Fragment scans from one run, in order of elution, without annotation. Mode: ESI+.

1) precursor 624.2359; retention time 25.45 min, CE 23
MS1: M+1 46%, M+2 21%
+++ (30-70%) at m/z 124.944,164.070,347.014.
++++ (above 70% of base peak) at m/z 156.027,176.904,217.271,228.969.

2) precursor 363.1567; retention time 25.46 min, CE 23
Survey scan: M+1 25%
++ (10-30%) at m/z 80.060,87.093,111.886,173.897,282.277,323.177,355.737.
++++ (above 70% of base peak) at m/z 363.156.

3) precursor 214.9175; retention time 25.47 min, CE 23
++++ (above 70% of base peak) at m/z 186.923,214.918.

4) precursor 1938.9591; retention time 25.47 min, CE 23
++++ (above 70% of base peak) at m/z 161.096,165.213,228.971,340.419,560.970,950.938,1177.177.

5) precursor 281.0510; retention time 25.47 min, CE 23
+++ (30-70%) at m/z 59.009.
++++ (above 70% of base peak) at m/z 228.963,281.051.

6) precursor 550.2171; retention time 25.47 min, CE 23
++++ (above 70% of base peak) at m/z 132.141,135.026,165.896,194.940,288.282,298.679,322.362.

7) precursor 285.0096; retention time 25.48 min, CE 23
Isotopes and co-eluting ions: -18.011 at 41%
+++ (30-70%) at m/z 52.927,102.907,131.165,244.863.
++++ (above 70% of base peak) at m/z 202.089.

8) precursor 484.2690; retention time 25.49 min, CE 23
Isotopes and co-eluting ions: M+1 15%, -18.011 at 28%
+++ (30-70%) at m/z 105.988,177.060,181.211,211.965,228.970,295.870,360.033,363.755.
++++ (above 70% of base peak) at m/z 484.276.

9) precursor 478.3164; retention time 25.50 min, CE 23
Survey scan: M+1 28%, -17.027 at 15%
++ (10-30%) at m/z 51.735,52.856,53.769,56.322,59.442,82.133,108.173,160.924,390.018.
++++ (above 70% of base peak) at m/z 228.963.

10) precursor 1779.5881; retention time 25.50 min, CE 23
++ (10-30%) at m/z 176.491,202.087,202.916,215.820,237.771,241.465,449.437,625.412,635.734.
++++ (above 70% of base peak) at m/z 228.958,228.974.

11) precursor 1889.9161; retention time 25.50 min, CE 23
+++ (30-70%) at m/z 266.827,276.486,279.162,397.908,527.805,1095.838.
++++ (above 70% of base peak) at m/z 202.089.

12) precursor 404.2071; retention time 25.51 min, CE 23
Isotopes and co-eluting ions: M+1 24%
+++ (30-70%) at m/z 88.978,232.263,234.114.
++++ (above 70% of base peak) at m/z 202.089,228.958,228.972.

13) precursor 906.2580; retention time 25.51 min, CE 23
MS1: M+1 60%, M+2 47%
+++ (30-70%) at m/z 98.877,139.103,228.966,282.743,324.682,336.905,429.086,639.664.
++++ (above 70% of base peak) at m/z 355.070.

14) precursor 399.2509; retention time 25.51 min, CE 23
++ (10-30%) at m/z 75.911,86.033,103.050,139.935,168.980,175.101,188.145,224.875,269.057.
++++ (above 70% of base peak) at m/z 228.961.

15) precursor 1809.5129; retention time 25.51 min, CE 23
++++ (above 70% of base peak) at m/z 170.547,187.411,234.728,250.037,290.618,572.632,715.823.

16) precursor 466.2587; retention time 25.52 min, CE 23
++++ (above 70% of base peak) at m/z 61.920,312.997,391.459,398.093.

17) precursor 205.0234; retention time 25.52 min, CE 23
+ (below 10%) at m/z 59.949.
++ (10-30%) at m/z 88.978.
++++ (above 70% of base peak) at m/z 205.023.

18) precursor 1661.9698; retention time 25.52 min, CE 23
++ (10-30%) at m/z 173.816,258.761,280.238,423.919,1049.720,1073.647,1209.247.
++++ (above 70% of base peak) at m/z 228.959,228.975.

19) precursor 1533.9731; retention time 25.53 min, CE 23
++++ (above 70% of base peak) at m/z 153.436,153.744,217.041,224.452,253.217,532.695,564.798,622.230,624.612,694.729.

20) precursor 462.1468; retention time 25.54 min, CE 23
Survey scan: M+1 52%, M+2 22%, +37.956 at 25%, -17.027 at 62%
++++ (above 70% of base peak) at m/z 58.454,63.793,82.216,94.913,157.473,169.022,171.470,185.344,216.745,294.389,340.229.

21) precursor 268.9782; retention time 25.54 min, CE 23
+++ (30-70%) at m/z 92.885,124.158.
++++ (above 70% of base peak) at m/z 228.963,268.979.

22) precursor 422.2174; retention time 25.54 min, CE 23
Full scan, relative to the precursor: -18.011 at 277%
+++ (30-70%) at m/z 64.901,67.100,88.978,116.098,118.836,125.901,228.968,294.114,327.027,393.889.
++++ (above 70% of base peak) at m/z 202.089.

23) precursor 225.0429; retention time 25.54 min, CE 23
++ (10-30%) at m/z 148.847.
++++ (above 70% of base peak) at m/z 225.043.

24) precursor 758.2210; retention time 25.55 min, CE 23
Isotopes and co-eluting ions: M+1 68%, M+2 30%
+ (below 10%) at m/z 118.075,295.102,313.075,369.121,504.106.
++ (10-30%) at m/z 149.045,167.056,221.084,228.969,239.095,341.018.
+++ (30-70%) at m/z 281.051,355.070,359.028,415.037,429.089,503.108.
++++ (above 70% of base peak) at m/z 299.062.

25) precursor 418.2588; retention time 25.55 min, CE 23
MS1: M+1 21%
++++ (above 70% of base peak) at m/z 77.031,88.978,136.909,141.003,222.140,263.967.

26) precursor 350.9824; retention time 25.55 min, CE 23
++++ (above 70% of base peak) at m/z 60.793,85.574,86.091,87.219,90.977,91.802,113.801,145.376,148.627,163.745,210.433,216.018,217.609.

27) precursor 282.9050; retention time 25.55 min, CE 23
++++ (above 70% of base peak) at m/z 73.047,109.895,157.863.

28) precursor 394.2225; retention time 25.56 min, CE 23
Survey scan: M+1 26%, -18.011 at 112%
+++ (30-70%) at m/z 84.052,173.016.
++++ (above 70% of base peak) at m/z 228.969.

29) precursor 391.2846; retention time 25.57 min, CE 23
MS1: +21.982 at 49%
++++ (above 70% of base peak) at m/z 62.972,67.894,81.116,116.027,159.912.

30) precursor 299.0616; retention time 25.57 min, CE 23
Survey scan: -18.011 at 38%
++++ (above 70% of base peak) at m/z 80.869,142.066,144.911,197.216,200.887,259.991,278.077,299.062.

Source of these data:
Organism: Homo sapiens
Acquired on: Thermo Orbitrap Exploris 240
Preparation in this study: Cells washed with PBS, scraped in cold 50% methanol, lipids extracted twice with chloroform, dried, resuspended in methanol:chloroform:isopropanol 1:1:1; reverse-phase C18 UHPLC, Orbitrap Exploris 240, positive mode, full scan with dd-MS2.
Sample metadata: strain: HFF-hTERT fibroblasts; material: cultured fibroblast cells; treatment: HCMV infection (TB40/E-GFP); time: 24 hours post infection
Study: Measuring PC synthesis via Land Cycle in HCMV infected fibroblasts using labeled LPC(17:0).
